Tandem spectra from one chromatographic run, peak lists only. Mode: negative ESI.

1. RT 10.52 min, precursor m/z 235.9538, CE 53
[61.9883]=100
[63.9927]=3
[109.0932]=2

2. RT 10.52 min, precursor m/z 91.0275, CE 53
[60.0266]=100
[75.9249]=95
[54.1512]=92
[50.3066]=83
[59.6973]=82

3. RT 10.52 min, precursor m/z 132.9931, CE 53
[68.9959]=100
[91.9898]=28
[112.9872]=22
[105.9549]=14
[51.9817]=12
[67.9015]=12

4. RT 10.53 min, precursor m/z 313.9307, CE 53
[61.9884]=100
[91.9897]=7
[100.8725]=5
[111.0110]=5

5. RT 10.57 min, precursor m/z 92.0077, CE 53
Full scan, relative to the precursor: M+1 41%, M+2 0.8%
[81.6356]=100
[71.5951]=92

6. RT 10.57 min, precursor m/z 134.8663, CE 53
[134.8669]=100
[91.9944]=2
[89.8034]=2
[100.5314]=2
[87.6688]=2
[56.3481]=2

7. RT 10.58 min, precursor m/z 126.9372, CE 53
[82.9465]=100
[91.9899]=19
[108.1163]=7

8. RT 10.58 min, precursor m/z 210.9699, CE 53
[68.9959]=100
[112.9870]=23
[154.9487]=18
[74.1528]=7
[101.6542]=7
[77.7718]=7
[79.8679]=6
[87.5808]=6
[63.1094]=6
[52.5435]=6

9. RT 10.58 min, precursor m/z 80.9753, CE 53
[57.5837]=100
[54.4966]=93
[57.9942]=87
[61.9994]=87
[57.2015]=84
[53.4551]=75

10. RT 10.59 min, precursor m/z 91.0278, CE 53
[85.3607]=100
[87.1145]=85
[64.3188]=81
[78.9820]=80
[68.1538]=75
[55.0989]=73
[57.0508]=68
[51.4208]=67

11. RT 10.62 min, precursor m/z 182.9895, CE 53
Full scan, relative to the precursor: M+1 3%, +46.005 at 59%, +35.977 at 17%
[68.9959]=100
[112.9871]=26

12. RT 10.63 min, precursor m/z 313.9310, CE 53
[61.9883]=100

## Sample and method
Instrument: Thermo Q Exactive Orbitrap
Run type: blank
Dataset: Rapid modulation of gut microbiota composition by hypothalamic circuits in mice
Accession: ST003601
